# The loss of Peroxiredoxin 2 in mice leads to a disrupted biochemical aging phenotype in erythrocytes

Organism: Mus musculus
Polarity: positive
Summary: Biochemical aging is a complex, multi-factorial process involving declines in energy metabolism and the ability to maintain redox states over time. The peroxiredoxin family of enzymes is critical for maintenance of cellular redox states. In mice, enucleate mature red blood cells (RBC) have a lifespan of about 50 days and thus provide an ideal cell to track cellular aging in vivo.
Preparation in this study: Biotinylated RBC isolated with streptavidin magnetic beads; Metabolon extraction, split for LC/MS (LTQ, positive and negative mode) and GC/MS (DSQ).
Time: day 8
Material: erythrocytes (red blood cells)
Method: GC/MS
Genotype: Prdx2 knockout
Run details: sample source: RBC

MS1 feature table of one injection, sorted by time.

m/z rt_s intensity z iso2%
119.2 925 7.3e4 - -
179.1 925 6.5e4 - -
131.0 925 7.3e4 - -
219.1 925 6.6e4 - -
255.2 925 6.1e4 - -
206.0 926 1.7e5 - -
72.2 926 1.4e5 - -
355.3 926 1.4e5 - -
176.7 926 1.1e5 - -
148.9 926 9.7e4 - -
194.2 926 8.0e4 - -
71.0 926 7.4e4 - -
341.5 926 1.7e5 - -
324.5 926 7.9e4 - -
203.2 926 7.0e4 - -
103.0 926 6.5e4 - -
87.2 926 6.0e4 - -
355.1 927 1.8e5 - -
145.2 927 6.0e4 - -
325.0 927 1.6e5 1 -
253.1 927 6.4e4 - -
343.5 927 6.1e4 1 -
96.0 927 2.7e5 - -
221.1 927 1.6e5 - -
340.2 927 1.1e5 - -
197.2 927 7.4e4 - -
284.3 928 7.0e4 1 -
194.1 928 6.8e4 - -
205.1 928 1.7e5 - -
134.0 928 8.5e4 - -
81.1 928 7.3e4 - -
250.5 928 7.3e4 - -
146.3 928 1.3e5 - -
178.2 928 7.6e4 - -
268.1 928 6.2e4 - -
356.1 929 9.0e4 - -
253.1 929 6.2e4 - -
148.0 929 1.4e5 - -
189.2 929 5.9e4 - -
176.2 929 7.0e4 - -
222.3 929 6.3e4 - -
279.1 929 6.4e4 - -
95.3 929 6.1e4 - -
210.2 930 9.7e4 - -
204.1 930 7.2e4 - -
265.1 930 1.8e5 - -
328.0 930 9.0e4 - -
179.2 930 7.9e4 - -
59.1 931 7.5e4 - -
163.0 931 6.2e4 - -
339.1 931 7.3e4 - -
132.2 932 1.1e5 - -
178.8 932 8.8e4 - -
145.4 932 7.9e4 - -
430.3 932 7.5e4 - -
131.1 932 7.3e4 - -
343.1 932 1.2e5 - -
429.5 932 8.8e4 - -
253.3 932 6.2e4 - -
91.1 932 6.6e4 - -
135.2 933 1.3e5 - -
356.2 933 7.6e4 - -
178.2 933 6.1e4 - -
96.8 933 6.0e4 - -
431.2 933 6.2e4 - -
57.2 933 6.1e4 - -
134.1 933 8.2e4 - -
77.0 933 8.1e4 - -
219.0 934 7.0e4 - -
132.4 934 6.9e4 - -
401.1 934 6.5e4 - -
269.1 934 6.1e4 - -
206.0 934 2.3e5 - -
205.1 934 1.5e5 - -
252.9 934 7.8e4 - -
430.1 934 7.6e4 - -
194.1 934 7.0e4 - -
119.2 934 7.0e4 - -
239.1 934 6.6e4 - -
121.2 934 6.4e4 - -
165.0 935 6.2e4 - -
55.1 935 6.9e4 - -
160.9 935 7.6e4 - -
203.6 935 6.0e4 - -
251.1 935 8.6e4 - -
354.5 935 5.9e4 - -
280.5 936 2.2e5 - -
253.2 936 8.0e4 - -
428.7 936 7.8e4 - -
71.3 936 7.5e4 - -
194.9 936 6.6e4 - -
149.2 937 1.0e5 - -
195.2 937 6.7e4 - -
132.6 938 1.1e5 - -
203.1 938 7.7e4 - -
326.5 938 6.5e4 - -
96.8 938 1.2e5 - -
190.3 938 7.3e4 - -
250.7 938 7.0e4 - -
146.2 938 8.9e4 - -
189.0 938 7.0e4 - -
119.0 939 1.0e5 - -
313.1 939 6.8e4 - -
324.7 939 1.3e5 - -
71.8 939 6.4e4 - -
95.0 939 6.1e4 - -
210.3 939 8.3e4 - -
249.1 940 1.0e5 - -
339.2 940 8.6e4 - -
204.0 940 6.4e4 - -
205.7 940 1.6e5 - -
279.9 940 1.1e5 - -
327.1 940 1.7e5 - -
146.6 940 1.5e5 - -
132.5 940 1.4e5 - -
77.1 940 8.5e4 - -
401.1 940 6.5e4 - -
222.2 940 6.1e4 - -
129.0 941 6.0e4 - -
252.4 941 6.4e4 - -
80.7 941 6.1e4 - -
430.3 941 9.5e4 - -
253.0 941 8.4e4 - -
429.4 941 6.0e4 - -
489.3 941 5.9e4 - -
177.1 942 1.2e5 - -
280.3 942 9.5e4 - -
96.9 942 8.0e4 - -
219.3 942 7.1e4 - -
295.2 942 8.1e4 - -
179.0 942 7.3e4 - -
251.1 942 7.1e4 - -
117.1 942 7.0e4 - -
203.2 943 6.6e4 - -
278.8 943 6.0e4 - -
210.1 943 8.9e4 - -
357.2 943 8.6e4 - -
399.2 943 6.1e4 - -
206.1 943 2.7e5 - -
134.7 943 8.3e4 - -
134.0 943 7.9e4 - -
135.1 944 1.2e5 - -
196.9 944 6.8e4 - -
194.2 944 6.4e4 - -
324.5 944 6.3e4 - -
356.1 944 7.5e4 - -
131.2 944 7.4e4 - -
114.9 944 6.5e4 - -
119.0 944 1.0e5 - -
279.9 944 8.6e4 - -
250.5 944 7.5e4 - -
121.0 945 6.1e4 - -
192.1 945 1.3e5 - -
295.2 945 5.9e4 - -
280.4 945 1.7e5 - -
190.7 945 1.4e5 - -
221.2 946 1.4e5 - -
415.1 946 1.0e5 - -
149.2 946 8.5e4 - -
203.1 946 6.5e4 - -
329.0 946 6.2e4 - -
356.1 946 8.0e4 - -
266.2 946 1.0e5 - -
146.7 947 1.4e5 - -
326.0 947 8.2e4 - -
190.3 947 7.8e4 - -
269.2 947 6.3e4 - -
146.2 947 1.0e5 - -
268.1 947 8.0e4 - -
93.1 947 6.2e4 - -
179.2 947 5.9e4 - -
163.0 948 8.6e4 - -
280.6 948 2.1e5 - -
96.2 948 1.7e5 - -
71.2 948 6.0e4 - -
340.6 948 1.9e5 - -
354.8 948 1.1e5 - -
81.2 948 5.9e4 - -
205.3 948 1.7e5 - -
190.7 949 1.4e5 - -
204.5 949 8.7e4 - -
222.2 949 6.8e4 - -
220.2 949 7.1e4 - -
195.2 949 6.7e4 - -
249.1 949 9.5e4 - -
77.1 949 7.7e4 - -
328.1 949 7.6e4 - -
295.0 949 6.6e4 - -
145.2 949 6.0e4 - -
177.0 949 9.7e4 - -
117.1 949 7.0e4 - -
430.1 949 7.0e4 - -
324.6 950 1.0e5 - -
96.8 950 8.0e4 - -
197.2 950 7.4e4 - -
354.9 950 1.4e5 - -
253.1 950 6.7e4 - -
268.2 950 6.5e4 - -
146.6 950 1.7e5 - -
134.1 950 7.2e4 - -
265.0 951 1.5e5 - -
279.5 951 9.2e4 - -
223.1 951 6.5e4 - -
401.4 951 6.1e4 - -
72.3 952 1.7e5 - -
326.2 952 6.9e4 - -
279.9 952 8.2e4 - -
339.5 952 7.7e4 - -
117.1 952 6.5e4 - -
165.1 953 6.4e4 - -
311.8 953 6.2e4 - -
325.2 953 1.7e5 - -
430.2 953 9.1e4 - -
131.1 953 7.2e4 - -
220.9 953 1.2e5 - -
265.2 953 1.1e5 - -
431.1 953 6.3e4 - -
357.3 953 7.6e4 1 -
342.9 954 1.5e5 - -
119.0 954 9.5e4 - -
135.1 954 9.7e4 - -
118.6 954 8.3e4 - -
71.3 954 7.7e4 - -
355.3 954 1.0e5 - -
401.0 954 7.1e4 - -
313.2 954 6.8e4 - -
115.2 954 6.6e4 - -
56.1 954 6.1e4 - -
267.1 954 2.0e5 - -
343.2 954 1.2e5 1 -
55.1 955 7.1e4 - -
253.1 955 7.2e4 - -
279.9 955 6.7e4 - -
428.9 955 8.2e4 - -
81.0 955 6.8e4 - -
266.2 955 6.7e4 - -
312.2 956 1.4e5 1 27
132.3 956 7.6e4 - -
145.8 956 7.5e4 - -
129.2 956 6.1e4 - -
206.0 956 2.4e5 - -
219.1 956 6.6e4 - -
97.2 956 6.3e4 - -
103.0 956 7.4e4 - -
280.6 957 2.1e5 - -
415.0 957 1.1e5 - -
131.2 957 1.1e5 - -
57.1 957 9.0e4 - -
328.1 957 8.4e4 - -
96.8 957 7.3e4 - -
356.1 958 9.3e4 - -
326.0 958 7.9e4 - -
428.8 958 8.7e4 - -
283.6 958 8.4e4 - -
197.2 958 7.5e4 - -
203.9 958 7.3e4 - -
219.4 958 7.2e4 - -
339.7 958 6.8e4 - -
69.2 958 6.7e4 - -
95.8 959 2.0e5 - -
117.0 959 8.1e4 - -
324.6 959 9.2e4 - -
428.5 959 7.2e4 - -
355.2 959 1.7e5 - -
343.3 959 1.1e5 - -
95.4 959 7.8e4 - -
205.3 960 1.3e5 - -
297.3 960 1.1e5 - -
326.4 960 9.0e4 - -
146.2 960 8.1e4 - -
251.1 960 7.3e4 - -
190.3 960 1.3e5 - -
72.0 960 1.0e5 - -
430.4 960 1.2e5 - -
119.0 960 7.2e4 - -
278.2 960 6.9e4 - -
309.4 960 6.0e4 - -
146.3 961 7.0e4 - -
269.1 961 7.3e4 - -
117.1 961 6.4e4 - -
249.0 961 1.0e5 - -
204.4 961 8.9e4 - -
328.0 961 6.9e4 - -
356.2 962 9.6e4 - -
415.1 962 6.9e4 - -
280.1 962 1.0e5 - -
149.1 963 9.4e4 - -
278.8 963 7.4e4 - -
96.8 963 6.7e4 - -
219.1 963 6.5e4 - -
326.8 963 8.6e4 - -
119.2 963 6.8e4 - -
194.1 964 6.2e4 - -
295.1 964 5.9e4 - -
206.1 964 2.7e5 - -
268.0 964 6.6e4 - -
326.2 964 9.5e4 - -
342.9 964 8.7e4 - -
195.1 964 6.6e4 - -
179.0 964 6.8e4 - -
132.2 965 7.5e4 - -
117.0 965 6.6e4 - -
239.1 965 6.4e4 - -
356.2 965 6.0e4 - -
279.4 965 7.9e4 - -
165.1 965 6.7e4 - -
145.2 965 6.2e4 - -
266.1 965 6.2e4 - -
210.2 966 6.9e4 - -
311.1 966 6.1e4 - -
149.2 966 6.0e4 - -
96.1 966 2.6e5 - -
325.3 966 1.1e5 - -
96.9 966 6.7e4 - -
72.0 966 1.2e5 - -
340.5 966 1.1e5 - -
147.9 966 8.7e4 - -
253.2 966 7.2e4 - -
81.2 966 6.1e4 - -
146.6 967 2.2e5 - -
148.8 967 1.4e5 - -
280.2 967 1.2e5 - -
269.2 967 6.4e4 - -
197.2 967 6.7e4 - -
431.1 967 6.2e4 1 -
118.4 967 5.9e4 - -
428.8 967 1.1e5 - -
205.1 968 1.2e5 - -
77.1 968 7.2e4 - -
134.2 968 6.2e4 - -
74.6 968 1.3e5 - -
342.9 968 1.1e5 - -
115.1 968 6.8e4 - -
131.0 968 6.2e4 - -
89.0 968 5.9e4 - -
325.0 969 1.8e5 - -
95.2 969 6.2e4 - -
429.2 969 1.5e5 - -
328.2 969 6.1e4 - -
97.1 969 5.9e4 - -
340.4 969 1.1e5 - -
204.0 969 8.0e4 - -
163.1 969 6.9e4 - -
105.1 970 6.4e4 - -
283.1 970 2.5e5 - -
266.6 970 9.7e4 - -
356.9 970 7.6e4 - -
164.9 970 6.1e4 - -
103.0 970 6.0e4 - -
202.9 970 6.0e4 - -
221.2 971 1.7e5 - -
415.2 971 8.8e4 - -
387.2 971 6.0e4 - -
72.5 971 2.7e5 - -
75.0 971 1.8e5 - -
205.6 971 1.8e5 - -
95.6 971 1.2e5 - -
135.1 971 1.1e5 - -
210.1 971 6.4e4 - -
69.1 972 6.4e4 - -
327.0 972 1.7e5 - -
115.1 972 6.0e4 - -
248.8 972 7.0e4 - -
279.6 972 6.6e4 - -
253.1 972 7.0e4 - -
162.2 972 6.1e4 - -
87.1 973 7.7e4 - -
356.2 973 6.5e4 - -
251.1 973 8.6e4 - -
266.2 973 8.0e4 - -
429.3 973 1.4e5 - -
194.1 973 6.8e4 - -
177.1 974 1.2e5 - -
324.7 974 8.8e4 - -
96.8 974 8.4e4 - -
190.5 974 1.5e5 - -
284.4 974 5.9e4 - -
340.4 974 1.4e5 - -
357.2 974 8.8e4 - -
429.8 974 8.8e4 - -
220.7 974 1.2e5 - -
415.0 974 8.4e4 - -
269.1 974 7.7e4 - -
503.2 975 6.4e4 - -
119.1 975 9.2e4 - -
264.7 975 7.4e4 - -
343.1 975 1.4e5 1 -
132.7 975 1.2e5 - -
55.1 975 8.5e4 - -
205.3 976 1.7e5 - -
251.1 976 9.6e4 - -
134.9 976 8.7e4 - -
194.1 976 7.5e4 - -
415.2 976 7.5e4 - -
328.1 976 6.0e4 - -
400.6 977 6.4e4 - -
117.0 977 8.9e4 - -
339.3 977 6.1e4 - -
72.1 977 1.3e5 - -
146.1 977 9.5e4 - -
